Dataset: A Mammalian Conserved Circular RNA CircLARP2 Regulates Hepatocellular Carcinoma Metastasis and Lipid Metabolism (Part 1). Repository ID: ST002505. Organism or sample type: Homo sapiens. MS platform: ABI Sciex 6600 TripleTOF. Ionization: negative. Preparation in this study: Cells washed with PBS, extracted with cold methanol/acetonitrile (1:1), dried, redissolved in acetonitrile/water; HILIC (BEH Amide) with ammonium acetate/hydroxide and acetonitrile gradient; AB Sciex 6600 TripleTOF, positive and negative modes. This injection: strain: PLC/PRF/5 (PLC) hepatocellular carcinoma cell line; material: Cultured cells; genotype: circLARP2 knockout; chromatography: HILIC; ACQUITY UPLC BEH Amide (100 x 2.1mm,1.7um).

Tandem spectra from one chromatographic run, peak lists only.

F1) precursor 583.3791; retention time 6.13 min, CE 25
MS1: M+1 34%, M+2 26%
78.917 18
174.956 100
221.140 19
221.168 17
242.943 67
253.752 19
510.983 22

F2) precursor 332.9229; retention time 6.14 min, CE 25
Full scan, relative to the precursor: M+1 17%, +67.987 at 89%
112.985 100
174.956 9
180.973 10
196.887 4
264.878 5
265.148 19
307.022 7

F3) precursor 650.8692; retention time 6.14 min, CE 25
99.857 10
174.956 73
242.944 100
246.220 10
295.106 9
310.873 13
310.932 43
365.344 73
378.860 19
378.920 18
446.852 15
590.424 38
591.428 14
605.048 11

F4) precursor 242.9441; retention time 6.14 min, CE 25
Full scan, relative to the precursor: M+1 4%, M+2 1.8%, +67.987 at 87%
146.961 26
174.956 100

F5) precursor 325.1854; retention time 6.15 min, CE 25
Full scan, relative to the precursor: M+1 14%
108.923 2
126.904 2
146.960 3
174.955 6
188.950 2
189.008 21
213.937 7
256.865 2
256.913 2
256.959 3
268.842 2
301.943 2
325.185 100

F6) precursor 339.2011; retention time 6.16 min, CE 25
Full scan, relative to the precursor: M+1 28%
92.926 2
112.985 3
113.123 3
114.938 3
134.976 4
156.999 3
158.927 4
186.930 4
202.964 5
203.937 3
270.892 4
288.903 4
292.912 3
339.201 100

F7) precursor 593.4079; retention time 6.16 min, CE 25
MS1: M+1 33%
80.053 86
104.958 78
182.009 82
206.043 100
408.713 86
480.794 87
559.952 96

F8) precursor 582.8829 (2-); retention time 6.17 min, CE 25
79.622 3
93.761 4
112.985 5
116.902 4
125.161 4
174.956 75
216.377 5
242.944 100
310.869 5
310.933 35
378.863 13
378.920 19
446.848 7
598.508 4
1009.401 5

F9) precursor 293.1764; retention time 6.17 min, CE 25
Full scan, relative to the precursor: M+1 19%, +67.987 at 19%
89.024 38
112.984 5
117.036 5
118.922 5
156.998 14
157.012 41
158.979 7
174.957 11
178.949 8
178.976 8
220.148 21
221.155 61
224.939 29
236.106 100
250.920 8
293.180 65

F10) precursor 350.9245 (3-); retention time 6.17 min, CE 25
79.713 11
146.960 62
174.956 34
214.949 100
258.502 9
282.858 24
282.938 30
283.264 48
307.024 37
333.003 95
757.167 10
865.141 10
941.210 10
951.865 10

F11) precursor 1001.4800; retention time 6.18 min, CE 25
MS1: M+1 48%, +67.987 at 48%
112.985 48
151.137 21
188.780 21
283.244 34
317.717 24
327.235 100
328.933 27
482.357 26
865.506 65
880.869 24

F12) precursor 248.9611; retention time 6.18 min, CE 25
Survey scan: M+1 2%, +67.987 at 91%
112.985 100
180.912 10
180.923 6
180.972 3

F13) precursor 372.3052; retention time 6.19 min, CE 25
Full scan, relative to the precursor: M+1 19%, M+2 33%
97.918 2
103.919 5
127.901 2
146.961 4
155.865 2
170.105 3
174.956 100
214.132 4
214.152 5
217.947 3
235.927 12
304.915 54

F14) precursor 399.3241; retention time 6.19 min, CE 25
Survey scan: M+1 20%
91.104 9
112.985 12
174.955 20
185.788 9
194.924 10
218.949 18
234.942 12
262.938 100
305.837 11

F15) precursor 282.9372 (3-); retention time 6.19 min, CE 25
78.958 7
94.660 8
104.422 7
111.340 7
146.961 100
152.948 7
152.978 21
174.955 18
214.949 26
216.079 8
216.100 8
236.928 7
254.912 7
300.866 9
438.772 7
516.068 8
531.233 7
743.650 7

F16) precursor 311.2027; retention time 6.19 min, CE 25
146.961 10
174.956 100
242.944 3
311.205 4

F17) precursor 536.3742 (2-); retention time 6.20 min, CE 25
79.636 8
112.524 8
112.985 39
117.916 8
124.207 9
151.810 8
174.955 9
180.972 14
196.038 13
222.517 9
248.961 29
258.311 7
264.936 9
339.328 100
400.852 15
406.866 8
468.514 8
536.374 69

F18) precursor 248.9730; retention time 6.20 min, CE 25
112.985 100
180.912 10
180.924 5
180.973 2
248.974 37

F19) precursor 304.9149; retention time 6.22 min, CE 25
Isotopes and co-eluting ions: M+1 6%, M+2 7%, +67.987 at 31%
146.961 17
174.956 100
304.915 4

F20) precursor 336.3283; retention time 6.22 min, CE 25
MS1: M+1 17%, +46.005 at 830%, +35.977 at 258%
132.979 10
156.930 3
200.967 15
206.972 5
214.862 4
261.891 5
268.951 2
282.738 2
336.328 100

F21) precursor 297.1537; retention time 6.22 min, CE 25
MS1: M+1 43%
81.105 4
92.927 4
102.955 4
103.035 4
132.981 5
138.929 5
160.975 38
166.924 19
215.010 5
215.028 4
219.020 4
229.006 4
297.154 100

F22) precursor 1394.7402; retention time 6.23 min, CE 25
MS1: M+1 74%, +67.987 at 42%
87.008 77
105.043 55
120.974 58
290.089 100
299.174 55
301.945 84
399.038 67
450.348 72
734.246 58
1326.780 96

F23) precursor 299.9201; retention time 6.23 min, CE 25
93.910 17
182.008 17
183.913 59
187.941 100
231.933 26

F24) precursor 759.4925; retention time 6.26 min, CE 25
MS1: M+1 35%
90.979 6
112.985 100
180.973 8
248.960 7
301.945 13
305.368 7
351.254 14
413.961 7

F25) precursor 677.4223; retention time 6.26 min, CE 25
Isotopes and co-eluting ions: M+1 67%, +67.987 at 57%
112.985 35
158.028 25
176.838 25
229.135 70
254.957 28
255.115 100
599.439 36
617.439 34

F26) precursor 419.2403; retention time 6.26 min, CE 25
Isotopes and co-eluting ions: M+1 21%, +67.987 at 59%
112.985 69
146.962 5
174.956 18
265.843 4
283.265 59
304.916 8
351.015 5
351.253 100
375.178 6
419.241 74

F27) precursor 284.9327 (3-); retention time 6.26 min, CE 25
94.809 5
102.016 5
132.978 5
148.957 100
167.969 4
174.955 10
216.945 29
216.966 9
241.051 7
268.114 5
673.501 5
782.573 5

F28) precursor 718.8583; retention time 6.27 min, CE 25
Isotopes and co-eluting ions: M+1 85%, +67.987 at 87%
85.888 12
112.985 31
174.956 33
242.944 38
296.829 17
298.083 15
310.930 27
340.950 12
413.224 72
488.987 13
651.492 100

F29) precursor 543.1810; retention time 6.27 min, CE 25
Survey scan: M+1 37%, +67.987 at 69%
146.960 10
174.956 100
205.125 3
235.923 3
291.250 4
294.685 3
338.880 4
413.223 78
419.740 3
423.497 3
475.369 3
543.182 65

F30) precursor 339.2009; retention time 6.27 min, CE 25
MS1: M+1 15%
112.985 2
134.977 2
158.929 3
174.956 2
202.965 2
203.004 2
209.929 2
224.988 2
254.928 2
292.913 3
307.890 2
310.926 2
339.201 100

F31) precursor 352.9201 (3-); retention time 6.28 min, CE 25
85.865 7
88.877 6
124.957 7
148.957 62
174.956 15
196.207 6
200.968 8
216.820 6
216.945 100
216.967 8
284.933 23
285.272 41
603.174 7
627.684 8

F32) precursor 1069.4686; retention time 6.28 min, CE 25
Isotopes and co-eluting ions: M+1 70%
82.342 37
110.214 41
213.597 65
213.621 100
327.235 73
863.053 52
865.508 76

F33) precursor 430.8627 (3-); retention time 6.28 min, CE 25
77.148 21
80.326 21
158.979 60
182.782 21
194.718 26
214.557 50
221.073 23
226.967 100
278.917 26
294.889 72
301.906 28
304.916 26
373.193 24
385.191 35
657.746 25

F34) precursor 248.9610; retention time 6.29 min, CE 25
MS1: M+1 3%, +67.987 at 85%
112.985 100
180.912 8
180.923 5
180.973 2

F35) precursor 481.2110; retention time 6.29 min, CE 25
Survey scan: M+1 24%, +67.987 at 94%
146.960 6
174.956 31
213.973 2
385.230 2
413.224 100

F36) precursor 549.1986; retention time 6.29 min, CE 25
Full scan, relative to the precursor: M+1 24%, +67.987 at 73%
146.961 4
174.956 60
242.943 4
413.224 100
481.209 3

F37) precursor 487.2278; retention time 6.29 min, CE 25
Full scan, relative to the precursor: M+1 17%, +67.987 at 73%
112.985 88
174.957 4
180.912 4
180.973 6
283.265 48
304.916 6
351.253 100
364.914 4
419.181 7

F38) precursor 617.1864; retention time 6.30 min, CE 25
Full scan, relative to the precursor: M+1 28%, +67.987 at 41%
128.968 3
170.107 3
174.956 65
213.936 8
242.944 16
413.224 100
481.210 8

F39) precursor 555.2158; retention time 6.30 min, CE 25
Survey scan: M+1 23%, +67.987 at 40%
75.042 5
112.985 100
133.846 5
245.844 5
248.903 7
274.887 5
283.265 14
301.104 5
351.253 69
487.172 20

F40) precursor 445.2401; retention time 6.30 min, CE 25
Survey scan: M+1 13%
293.744 2
303.310 2
308.913 2
401.251 5
419.428 3
445.240 100

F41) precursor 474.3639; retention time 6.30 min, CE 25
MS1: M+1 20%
87.924 1
103.919 5
107.869 1
254.919 1
341.215 3
346.220 1
385.206 9
427.971 1
429.196 7
474.364 100

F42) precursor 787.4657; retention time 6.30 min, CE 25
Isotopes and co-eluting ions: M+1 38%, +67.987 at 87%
174.956 12
319.855 4
413.224 100
425.845 4
481.212 6
575.554 4
651.492 73
719.474 4

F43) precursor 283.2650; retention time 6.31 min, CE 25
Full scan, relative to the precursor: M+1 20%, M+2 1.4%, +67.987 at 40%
283.265 100

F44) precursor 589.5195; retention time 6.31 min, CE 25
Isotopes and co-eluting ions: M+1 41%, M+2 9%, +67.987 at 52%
283.265 100
589.520 48

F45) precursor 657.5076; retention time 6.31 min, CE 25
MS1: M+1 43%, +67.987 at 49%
94.078 2
283.265 74
351.253 100
353.203 2
438.853 2
506.433 2
589.521 36
657.517 28

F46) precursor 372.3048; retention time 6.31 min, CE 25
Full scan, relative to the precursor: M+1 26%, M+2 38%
84.022 6
138.154 6
157.130 7
174.956 100
235.925 12
304.915 54

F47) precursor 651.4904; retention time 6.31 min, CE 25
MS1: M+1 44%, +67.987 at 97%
217.060 1
283.263 2
301.901 1
403.374 1
651.491 100

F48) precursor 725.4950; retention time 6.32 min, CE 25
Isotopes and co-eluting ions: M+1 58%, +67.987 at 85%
112.985 21
148.039 3
283.265 41
301.905 3
351.253 100
358.690 3
589.518 24

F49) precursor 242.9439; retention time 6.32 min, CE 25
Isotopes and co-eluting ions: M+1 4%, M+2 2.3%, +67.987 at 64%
146.961 25
174.956 100

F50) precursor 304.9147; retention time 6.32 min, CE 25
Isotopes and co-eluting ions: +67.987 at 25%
146.961 15
174.956 100
304.915 4

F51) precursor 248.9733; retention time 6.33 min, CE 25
112.985 100
180.912 7
180.923 5
180.972 3
248.974 67

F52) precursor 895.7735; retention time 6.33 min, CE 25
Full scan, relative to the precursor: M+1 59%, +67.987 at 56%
176.788 2
269.726 3
283.265 63
396.854 3
447.805 3
587.534 3
589.519 100
881.877 3
895.777 11

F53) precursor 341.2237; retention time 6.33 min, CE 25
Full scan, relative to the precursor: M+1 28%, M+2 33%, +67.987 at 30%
215.873 3
269.055 3
279.840 3
283.265 21
341.225 100

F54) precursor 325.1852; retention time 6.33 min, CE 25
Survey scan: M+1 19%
77.900 2
174.957 4
189.007 10
215.823 4
297.753 2
325.185 100

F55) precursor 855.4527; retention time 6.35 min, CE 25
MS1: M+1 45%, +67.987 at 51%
90.870 7
174.955 18
393.305 7
413.223 100
481.208 12
586.595 8
651.492 49

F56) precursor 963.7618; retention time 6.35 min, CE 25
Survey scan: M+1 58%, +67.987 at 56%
151.100 6
242.762 8
283.265 89
301.903 11
351.253 85
589.520 100
641.696 9

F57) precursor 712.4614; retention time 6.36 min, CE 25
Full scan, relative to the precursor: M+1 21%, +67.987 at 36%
215.020 39
215.042 28
390.213 24
623.474 49
667.463 31
712.460 100

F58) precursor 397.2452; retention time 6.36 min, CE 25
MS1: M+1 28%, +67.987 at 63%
151.844 7
174.956 16
192.928 12
208.222 7
284.752 8
298.908 7
369.251 41
397.246 100

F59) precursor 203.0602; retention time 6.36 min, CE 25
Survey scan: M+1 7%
114.938 9
115.921 2
118.965 10
156.999 8
158.998 4
161.013 100
203.060 24

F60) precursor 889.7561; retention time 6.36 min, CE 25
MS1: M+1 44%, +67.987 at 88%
81.293 4
89.638 4
101.778 4
116.515 4
290.614 4
889.757 100
